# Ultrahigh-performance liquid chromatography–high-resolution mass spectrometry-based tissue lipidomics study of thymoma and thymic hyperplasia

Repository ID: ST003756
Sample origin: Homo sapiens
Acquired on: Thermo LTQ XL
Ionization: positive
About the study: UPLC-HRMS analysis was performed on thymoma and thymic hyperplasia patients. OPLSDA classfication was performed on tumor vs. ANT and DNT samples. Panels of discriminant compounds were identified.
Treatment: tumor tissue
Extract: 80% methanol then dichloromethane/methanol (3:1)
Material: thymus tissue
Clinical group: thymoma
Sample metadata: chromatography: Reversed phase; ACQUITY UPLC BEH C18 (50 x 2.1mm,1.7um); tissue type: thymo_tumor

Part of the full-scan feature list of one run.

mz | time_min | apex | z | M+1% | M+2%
196.751 | 8.81 | 7.6e3 | - | - | -
183.645 | 8.82 | 4.5e4 | - | - | -
735.630 | 8.82 | 4.0e4 | 1 | 32 | -
166.130 | 8.82 | 3.3e4 | - | - | -
734.816 | 8.82 | 1.8e4 | 3 | 81 | -
734.270 | 8.82 | 1.3e4 | - | - | -
186.976 | 8.82 | 1.3e4 | - | - | -
734.911 | 8.82 | 9.7e3 | - | - | -
166.019 | 8.84 | 4.2e4 | - | - | -
734.685 | 8.84 | 3.9e4 | 1 | 37 | -
734.718 | 8.84 | 2.6e4 | 1 | 54 | -
734.341 | 8.84 | 1.6e4 | 2 | 88 | -
186.983 | 8.84 | 1.3e4 | - | - | -
736.888 | 8.84 | 1.3e4 | - | - | -
734.882 | 8.84 | 1.2e4 | - | - | -
187.105 | 8.84 | 7.7e3 | - | - | -
734.526 | 8.85 | 7.9e4 | - | - | -
186.854 | 8.85 | 3.1e4 | - | - | -
734.364 | 8.85 | 1.8e4 | - | - | -
198.714 | 8.87 | 2.9e4 | - | - | -
761.688 | 8.87 | 2.2e4 | - | - | -
524.425 | 8.87 | 8.4e3 | - | - | -
760.423 | 8.88 | 3.6e4 | 2 | 51 | -
734.452 | 8.88 | 2.4e4 | 3 | 78 | -
761.757 | 8.88 | 1.6e4 | - | - | -
734.432 | 8.88 | 1.5e4 | - | - | -
760.152 | 8.88 | 1.4e4 | - | - | -
1162.847 | 8.88 | 1.3e4 | - | - | -
761.913 | 8.88 | 1.1e4 | - | - | -
798.537 | 8.88 | 1.0e4 | - | - | -
796.066 | 8.88 | 9.7e3 | - | - | -
763.055 | 8.88 | 7.7e3 | - | - | -
760.662 | 8.90 | 7.2e4 | - | - | -
760.471 | 8.90 | 5.0e4 | - | - | -
760.451 | 8.90 | 4.7e4 | 3 | 78 | -
196.834 | 8.90 | 4.3e4 | - | - | -
761.398 | 8.90 | 1.6e4 | 2 | 110 | -
762.478 | 8.90 | 1.3e4 | - | - | -
818.567 | 8.90 | 1.1e4 | - | - | -
763.333 | 8.90 | 8.9e3 | - | - | -
198.723 | 8.90 | 8.3e3 | - | - | -
762.889 | 8.90 | 8.1e3 | - | - | -
760.694 | 8.91 | 6.8e4 | 1 | 42 | -
760.461 | 8.91 | 5.0e4 | - | - | -
761.501 | 8.91 | 4.1e4 | - | - | -
198.715 | 8.91 | 2.6e4 | - | - | -
794.554 | 8.91 | 2.6e4 | - | - | -
761.239 | 8.91 | 2.2e4 | - | - | -
760.336 | 8.91 | 2.2e4 | 2 | 129 | -
761.752 | 8.91 | 1.9e4 | 2 | 66 | -
761.378 | 8.91 | 1.8e4 | - | - | -
760.279 | 8.91 | 1.4e4 | - | - | -
214.089 | 8.91 | 8.5e3 | - | - | -
761.535 | 8.93 | 5.5e4 | - | - | -
190.274 | 8.93 | 3.0e4 | - | - | -
760.916 | 8.93 | 2.6e4 | 2 | 91 | -
760.935 | 8.93 | 2.1e4 | 3 | 69 | -
760.982 | 8.93 | 1.9e4 | - | - | -
760.238 | 8.93 | 1.7e4 | 1 | 75 | -
760.206 | 8.93 | 1.7e4 | - | - | -
760.046 | 8.93 | 1.3e4 | - | - | -
761.158 | 8.93 | 1.1e4 | - | - | -
760.683 | 8.94 | 8.0e4 | 1 | 40 | 17
169.021 | 8.94 | 3.9e4 | - | - | -
760.414 | 8.94 | 3.8e4 | 3 | 101 | -
760.345 | 8.94 | 3.3e4 | 2 | 84 | -
760.321 | 8.94 | 2.7e4 | 2 | 132 | -
760.834 | 8.94 | 2.6e4 | 2 | 81 | -
759.584 | 8.94 | 2.1e4 | - | - | -
761.359 | 8.94 | 2.1e4 | 3 | 151 | -
760.272 | 8.94 | 2.1e4 | 1 | 70 | -
761.729 | 8.94 | 1.9e4 | - | - | -
761.184 | 8.94 | 1.9e4 | 1 | 62 | 44
760.305 | 8.94 | 1.9e4 | - | - | -
761.148 | 8.94 | 1.8e4 | - | - | -
761.265 | 8.94 | 1.6e4 | - | - | -
315.344 | 8.94 | 8.4e3 | - | - | -
763.129 | 8.94 | 7.8e3 | - | - | -
168.910 | 8.96 | 5.5e4 | - | - | -
760.809 | 8.96 | 3.3e4 | 1 | 44 | -
190.399 | 8.96 | 3.1e4 | - | - | -
760.366 | 8.96 | 2.7e4 | 2 | 95 | -
794.866 | 8.96 | 2.5e4 | - | - | -
760.264 | 8.96 | 1.9e4 | 1 | 77 | 68
760.991 | 8.96 | 1.8e4 | 3 | 73 | -
760.258 | 8.96 | 1.7e4 | - | - | -
761.798 | 8.96 | 1.7e4 | - | - | -
761.040 | 8.96 | 1.5e4 | 3 | 112 | -
761.100 | 8.96 | 1.5e4 | 3 | 165 | -
762.246 | 8.96 | 1.5e4 | - | - | -
169.132 | 8.96 | 1.1e4 | - | - | -
762.965 | 8.96 | 1.1e4 | - | - | -
762.127 | 8.96 | 9.8e3 | - | - | -
762.207 | 8.96 | 9.7e3 | 3 | 182 | -
761.541 | 8.97 | 7.7e4 | 1 | 23 | -
190.148 | 8.97 | 7.2e4 | 2 | 16 | -
273.493 | 8.97 | 3.2e4 | - | - | -
760.383 | 8.97 | 3.1e4 | 3 | 148 | -
761.433 | 8.97 | 2.5e4 | - | - | -
429.217 | 8.97 | 2.4e4 | - | - | -
760.293 | 8.97 | 2.3e4 | 2 | 135 | -
965.733 | 8.97 | 2.0e4 | - | - | -
762.787 | 8.97 | 1.6e4 | - | - | -
618.072 | 8.97 | 1.5e4 | - | - | -
766.713 | 8.97 | 1.5e4 | - | - | -
764.611 | 8.97 | 1.4e4 | - | - | -
241.436 | 8.97 | 1.2e4 | - | - | -
730.540 | 8.97 | 1.1e4 | - | - | -
759.998 | 8.97 | 1.1e4 | - | - | -
760.105 | 8.97 | 9.9e3 | - | - | -
770.556 | 8.97 | 9.3e3 | - | - | -
810.650 | 8.99 | 5.5e4 | - | - | -
196.838 | 8.99 | 4.5e4 | - | - | -
810.517 | 8.99 | 4.0e4 | - | - | -
734.634 | 8.99 | 2.7e4 | - | - | -
761.719 | 8.99 | 2.5e4 | - | - | -
760.828 | 8.99 | 2.4e4 | 2 | 65 | -
760.956 | 8.99 | 2.1e4 | 3 | 77 | -
810.472 | 8.99 | 2.1e4 | - | - | -
761.069 | 8.99 | 1.8e4 | 3 | 129 | -
760.223 | 8.99 | 1.7e4 | 1 | 77 | -
761.025 | 8.99 | 1.6e4 | - | - | -
198.707 | 8.99 | 1.5e4 | - | - | -
761.173 | 8.99 | 1.5e4 | - | - | -
761.124 | 8.99 | 1.3e4 | 3 | 181 | -
759.676 | 8.99 | 1.2e4 | 2 | 111 | -
761.938 | 8.99 | 1.2e4 | - | - | -
1142.267 | 8.99 | 1.0e4 | - | - | -
764.032 | 8.99 | 9.9e3 | - | - | -
810.672 | 9.00 | 6.2e4 | - | - | -
760.441 | 9.00 | 4.7e4 | 1 | 49 | -
760.399 | 9.00 | 3.6e4 | 3 | 124 | -
198.720 | 9.00 | 2.6e4 | - | - | -
760.946 | 9.00 | 1.9e4 | 3 | 92 | -
760.909 | 9.00 | 1.9e4 | 2 | 122 | -
761.257 | 9.00 | 1.7e4 | 2 | 108 | -
761.109 | 9.00 | 1.7e4 | 3 | 136 | -
810.853 | 9.00 | 1.4e4 | - | - | -
761.089 | 9.00 | 1.3e4 | 3 | 159 | -
761.904 | 9.00 | 1.1e4 | 2 | 108 | -
810.311 | 9.00 | 1.0e4 | - | - | -
763.209 | 9.00 | 1.0e4 | - | - | -
760.702 | 9.01 | 6.0e4 | - | - | -
760.763 | 9.01 | 4.1e4 | 1 | 45 | -
283.741 | 9.01 | 3.7e4 | - | - | -
196.251 | 9.01 | 2.6e4 | - | - | -
761.198 | 9.01 | 2.3e4 | - | - | -
876.549 | 9.01 | 2.2e4 | - | - | -
810.437 | 9.01 | 2.1e4 | 3 | 83 | -
760.972 | 9.01 | 2.1e4 | 2 | 123 | -
761.018 | 9.01 | 1.8e4 | 3 | 89 | -
760.900 | 9.01 | 1.8e4 | 2 | 128 | -
174.466 | 9.01 | 1.5e4 | - | - | -
761.049 | 9.01 | 1.4e4 | - | - | -
760.194 | 9.01 | 1.2e4 | - | - | -
1111.643 | 9.01 | 1.2e4 | - | - | -
196.502 | 9.01 | 7.2e3 | - | - | -
811.569 | 9.03 | 8.0e4 | - | - | -
760.478 | 9.03 | 6.5e4 | 1 | 50 | -
814.608 | 9.03 | 4.9e4 | - | - | -
196.837 | 9.03 | 4.9e4 | - | - | -
760.724 | 9.03 | 4.0e4 | - | - | -
810.711 | 9.03 | 3.6e4 | - | - | -
198.717 | 9.03 | 3.1e4 | - | - | -
760.375 | 9.03 | 2.5e4 | 2 | 75 | -
760.280 | 9.03 | 2.1e4 | 2 | 149 | -
760.968 | 9.03 | 2.1e4 | 2 | 137 | -
429.225 | 9.03 | 2.1e4 | - | - | -
810.382 | 9.03 | 1.8e4 | 3 | 132 | -
810.406 | 9.03 | 1.7e4 | 3 | 123 | -
810.456 | 9.03 | 1.6e4 | 3 | 113 | -
762.721 | 9.03 | 1.5e4 | - | - | -
761.006 | 9.03 | 1.4e4 | 3 | 114 | -
196.757 | 9.03 | 1.2e4 | - | - | -
315.349 | 9.03 | 1.1e4 | - | - | -
761.884 | 9.03 | 8.2e3 | - | - | -
760.462 | 9.04 | 5.0e4 | 1 | 57 | -
839.621 | 9.04 | 3.1e4 | - | - | -
174.578 | 9.04 | 1.7e4 | - | - | -
760.247 | 9.04 | 1.5e4 | - | - | -
196.370 | 9.04 | 1.3e4 | - | - | -
241.441 | 9.04 | 1.2e4 | - | - | -
763.276 | 9.04 | 1.1e4 | - | - | -
190.766 | 9.04 | 9.2e3 | - | - | -
198.728 | 9.04 | 8.2e3 | - | - | -
760.677 | 9.06 | 8.2e4 | 1 | 48 | -
769.552 | 9.06 | 4.1e4 | - | - | -
811.659 | 9.06 | 3.3e4 | - | - | -
564.533 | 9.06 | 2.6e4 | 1 | 44 | -
760.213 | 9.06 | 2.0e4 | - | - | -
763.026 | 9.06 | 1.7e4 | - | - | -
810.361 | 9.06 | 1.3e4 | 2 | 88 | -
760.119 | 9.06 | 1.3e4 | - | - | -
315.354 | 9.06 | 1.0e4 | - | - | -
772.073 | 9.06 | 9.8e3 | - | - | -
202.778 | 9.06 | 8.9e3 | - | - | -
812.818 | 9.06 | 8.8e3 | - | - | -
202.652 | 9.07 | 3.8e4 | - | - | -
762.566 | 9.07 | 3.0e4 | - | - | -
198.716 | 9.07 | 2.9e4 | - | - | -
198.724 | 9.07 | 2.1e4 | - | - | -
965.759 | 9.07 | 1.9e4 | - | - | -
837.640 | 9.07 | 1.6e4 | - | - | -
760.873 | 9.07 | 1.6e4 | - | - | -
196.382 | 9.07 | 1.4e4 | - | - | -
848.554 | 9.07 | 1.2e4 | - | - | -
810.321 | 9.07 | 1.2e4 | 2 | 153 | -
811.748 | 9.07 | 1.1e4 | - | - | -
813.284 | 9.07 | 9.9e3 | - | - | -
761.978 | 9.07 | 9.4e3 | - | - | -
786.529 | 9.09 | 3.3e4 | - | - | -
760.896 | 9.09 | 2.8e4 | - | - | -
706.573 | 9.09 | 2.6e4 | - | - | -
772.610 | 9.09 | 2.5e4 | - | - | -
202.903 | 9.09 | 1.9e4 | - | - | -
761.133 | 9.09 | 1.5e4 | 3 | 194 | -
610.182 | 9.09 | 1.0e4 | - | - | -
761.624 | 9.10 | 9.1e4 | - | - | -
786.564 | 9.10 | 8.6e4 | - | - | -
811.646 | 9.10 | 7.5e4 | - | - | -
810.538 | 9.10 | 6.8e4 | - | - | -
634.538 | 9.10 | 5.7e4 | 1 | 45 | -
760.357 | 9.10 | 2.4e4 | - | - | -
794.850 | 9.10 | 2.0e4 | - | - | -
810.429 | 9.10 | 1.6e4 | 2 | 84 | -
193.359 | 9.10 | 1.5e4 | - | - | -
786.511 | 9.10 | 1.4e4 | - | - | -
810.293 | 9.10 | 1.0e4 | 2 | 144 | -
811.483 | 9.10 | 9.8e3 | - | - | -
810.276 | 9.10 | 9.1e3 | - | - | -
199.618 | 9.10 | 7.5e3 | - | - | -
810.703 | 9.12 | 4.5e4 | - | - | -
811.529 | 9.12 | 3.3e4 | 1 | 34 | -
787.644 | 9.12 | 2.9e4 | - | - | -
812.635 | 9.12 | 2.5e4 | - | - | -
761.384 | 9.12 | 1.5e4 | - | - | -
810.338 | 9.12 | 1.3e4 | 2 | 105 | -
810.831 | 9.12 | 1.2e4 | - | - | -
796.571 | 9.12 | 1.1e4 | - | - | -
798.624 | 9.13 | 4.1e4 | - | - | -
784.639 | 9.13 | 3.3e4 | 1 | 23 | -
810.446 | 9.13 | 2.6e4 | - | - | -
926.565 | 9.13 | 1.5e4 | - | - | -
241.445 | 9.13 | 1.2e4 | - | - | -
198.708 | 9.13 | 1.2e4 | - | - | -
196.918 | 9.13 | 9.2e3 | - | - | -
786.754 | 9.15 | 1.3e4 | - | - | -
760.271 | 9.15 | 9.0e3 | - | - | -
826.627 | 9.15 | 7.2e3 | - | - | -
738.542 | 9.16 | 4.1e4 | - | - | -
783.635 | 9.16 | 4.0e4 | - | - | -
810.411 | 9.16 | 1.7e4 | - | - | -
811.721 | 9.16 | 1.5e4 | - | - | -
836.575 | 9.16 | 8.7e3 | - | - | -
794.567 | 9.18 | 8.8e4 | 1 | 42 | -
760.660 | 9.18 | 4.1e4 | - | - | -
810.685 | 9.18 | 3.0e4 | - | - | -
758.570 | 9.18 | 2.8e4 | - | - | -
786.511 | 9.18 | 2.4e4 | 1 | 59 | -
810.463 | 9.18 | 1.1e4 | - | - | -
742.537 | 9.18 | 8.0e3 | - | - | -
138.054 | 9.18 | 7.8e3 | - | - | -
786.527 | 9.19 | 4.0e4 | - | - | -
786.747 | 9.19 | 2.0e4 | - | - | -
786.488 | 9.19 | 1.7e4 | 1 | 48 | -
833.580 | 9.19 | 1.7e4 | - | - | -
733.592 | 9.19 | 1.3e4 | - | - | -
888.644 | 9.19 | 1.3e4 | - | - | -
786.764 | 9.19 | 1.2e4 | - | - | -
760.532 | 9.21 | 6.5e4 | - | - | -
810.541 | 9.21 | 4.8e4 | - | - | -
198.710 | 9.21 | 2.0e4 | - | - | -
786.705 | 9.21 | 1.9e4 | - | - | -
812.674 | 9.21 | 1.1e4 | - | - | -
787.695 | 9.21 | 1.0e4 | - | - | -
789.544 | 9.21 | 7.8e3 | - | - | -
811.568 | 9.22 | 4.9e4 | - | - | -
811.646 | 9.22 | 3.4e4 | - | - | -
932.617 | 9.22 | 2.2e4 | 1 | 61 | -
786.738 | 9.22 | 1.2e4 | - | - | -
608.521 | 9.22 | 8.6e3 | - | - | -
786.355 | 9.22 | 8.5e3 | - | - | -
315.359 | 9.22 | 7.2e3 | - | - | -
196.838 | 9.24 | 3.1e4 | - | - | -
732.590 | 9.24 | 3.0e4 | - | - | -
813.633 | 9.24 | 2.8e4 | - | - | -
810.676 | 9.24 | 2.4e4 | - | - | -
818.600 | 9.24 | 2.0e4 | - | - | -
752.546 | 9.24 | 1.5e4 | - | - | -
787.523 | 9.24 | 1.2e4 | - | - | -
762.628 | 9.24 | 1.1e4 | - | - | -
809.596 | 9.24 | 9.1e3 | - | - | -
746.569 | 9.25 | 2.6e4 | - | - | -
832.578 | 9.25 | 1.8e4 | - | - | -
872.648 | 9.25 | 1.2e4 | 1 | 50 | -
785.586 | 9.27 | 9.5e3 | - | - | -
819.605 | 9.28 | 1.5e4 | - | - | -
862.628 | 9.30 | 7.5e4 | 1 | 64 | 18
782.605 | 9.30 | 7.1e4 | 1 | 38 | 11
812.643 | 9.30 | 2.8e4 | - | - | -
196.840 | 9.30 | 2.3e4 | - | - | -
747.571 | 9.30 | 1.4e4 | - | - | -
770.569 | 9.30 | 1.0e4 | - | - | -
762.561 | 9.30 | 9.7e3 | - | - | -
811.676 | 9.30 | 8.7e3 | - | - | -
906.603 | 9.31 | 3.2e4 | 1 | 44 | -
145.169 | 9.31 | 2.1e4 | - | - | -
808.618 | 9.31 | 1.7e4 | - | - | -
785.594 | 9.31 | 1.0e4 | - | - | -
771.572 | 9.31 | 8.4e3 | - | - | -
429.403 | 9.31 | 7.5e3 | - | - | -
820.581 | 9.33 | 1.4e4 | - | - | -
708.510 | 9.33 | 1.2e4 | 1 | 43 | -
274.273 | 9.33 | 9.0e3 | - | - | -
776.559 | 9.34 | 3.7e4 | 1 | 42 | -
114.091 | 9.34 | 7.7e3 | - | - | -
787.468 | 9.36 | 1.0e4 | - | - | -
772.584 | 9.37 | 7.9e3 | - | - | -
786.519 | 9.39 | 8.1e4 | 1 | 50 | -
787.681 | 9.39 | 2.4e4 | - | - | -
786.915 | 9.39 | 1.5e4 | 1 | 76 | -
760.649 | 9.39 | 1.3e4 | - | - | -
794.870 | 9.39 | 1.1e4 | - | - | -
874.571 | 9.39 | 8.9e3 | - | - | -
760.632 | 9.40 | 1.4e4 | - | - | -
788.672 | 9.40 | 1.3e4 | - | - | -
812.551 | 9.40 | 1.2e4 | - | - | -
812.665 | 9.40 | 1.2e4 | - | - | -
787.370 | 9.40 | 8.7e3 | - | - | -
146.165 | 9.40 | 8.6e3 | - | - | -
117.138 | 9.40 | 7.7e3 | - | - | -
727.545 | 9.42 | 5.2e4 | - | - | -
196.833 | 9.42 | 3.0e4 | - | - | -
812.655 | 9.42 | 2.3e4 | 1 | 58 | -
786.280 | 9.42 | 1.7e4 | - | - | -
812.561 | 9.42 | 1.6e4 | - | - | -
813.582 | 9.42 | 1.3e4 | - | - | -
787.383 | 9.42 | 9.3e3 | 1 | 67 | -
787.704 | 9.43 | 2.9e4 | - | - | -
786.262 | 9.43 | 2.1e4 | - | - | -
786.099 | 9.43 | 1.2e4 | - | - | -
198.720 | 9.43 | 1.1e4 | - | - | -
786.062 | 9.43 | 9.9e3 | - | - | -
787.932 | 9.43 | 9.9e3 | 2 | 76 | -
789.729 | 9.43 | 7.6e3 | - | - | -
786.504 | 9.45 | 5.6e4 | 1 | 46 | 19
788.633 | 9.45 | 4.8e4 | 1 | 19 | -
786.444 | 9.45 | 3.8e4 | 1 | 45 | 20
786.742 | 9.45 | 3.6e4 | 1 | 57 | 25
786.732 | 9.45 | 3.6e4 | 1 | 62 | 43
821.578 | 9.45 | 1.6e4 | 2 | 79 | -
813.649 | 9.45 | 1.4e4 | - | - | -
787.898 | 9.45 | 9.7e3 | 3 | 93 | -
786.014 | 9.45 | 8.5e3 | - | - | -
786.478 | 9.46 | 4.3e4 | 1 | 66 | 15
786.349 | 9.46 | 2.0e4 | 2 | 91 | -
797.586 | 9.46 | 1.8e4 | - | - | -
786.286 | 9.46 | 1.7e4 | 2 | 139 | -
786.948 | 9.46 | 1.6e4 | 2 | 120 | -
787.865 | 9.46 | 1.1e4 | - | - | -
787.345 | 9.46 | 1.1e4 | 2 | 111 | -
197.153 | 9.46 | 1.1e4 | - | - | -
787.190 | 9.46 | 8.6e3 | - | - | -
787.162 | 9.46 | 8.4e3 | - | - | -
785.932 | 9.46 | 8.1e3 | - | - | -
789.427 | 9.46 | 7.8e3 | - | - | -
786.471 | 9.48 | 5.0e4 | 1 | 37 | -
196.836 | 9.48 | 3.1e4 | - | - | -
786.355 | 9.48 | 3.0e4 | 3 | 207 | -
786.304 | 9.48 | 1.7e4 | 1 | 61 | -
786.905 | 9.48 | 1.6e4 | 3 | 72 | -
786.980 | 9.48 | 1.3e4 | 1 | 66 | -
787.857 | 9.48 | 1.2e4 | 2 | 70 | -
785.997 | 9.48 | 1.1e4 | - | - | -
787.228 | 9.48 | 9.7e3 | - | - | -
785.913 | 9.48 | 9.6e3 | 3 | 163 | -
787.287 | 9.48 | 9.5e3 | - | - | -
788.010 | 9.48 | 9.5e3 | 3 | 89 | -
787.263 | 9.48 | 9.0e3 | - | - | -
787.091 | 9.48 | 8.8e3 | 3 | 162 | -
825.556 | 9.48 | 7.3e3 | - | - | -
174.691 | 9.50 | 4.2e4 | - | - | -
790.622 | 9.50 | 2.9e4 | - | - | -
786.367 | 9.50 | 2.7e4 | 2 | 52 | -
787.505 | 9.50 | 2.3e4 | 1 | 46 | 30
786.322 | 9.50 | 2.2e4 | 2 | 99 | -
786.272 | 9.50 | 2.2e4 | 1 | 42 | -
786.923 | 9.50 | 2.0e4 | 2 | 70 | -
789.168 | 9.50 | 1.8e4 | 1 | 46 | -
785.604 | 9.50 | 1.7e4 | 2 | 67 | -
198.717 | 9.50 | 1.7e4 | - | - | -
787.921 | 9.50 | 1.5e4 | 1 | 70 | -
787.877 | 9.50 | 1.3e4 | 2 | 80 | -
788.521 | 9.50 | 1.3e4 | - | - | -
788.245 | 9.50 | 1.2e4 | 2 | 88 | -
734.588 | 9.50 | 1.1e4 | - | - | -
786.105 | 9.50 | 1.1e4 | - | - | -
787.041 | 9.50 | 9.8e3 | 3 | 111 | -
1036.548 | 9.50 | 8.3e3 | - | - | -
315.379 | 9.50 | 8.1e3 | - | - | -
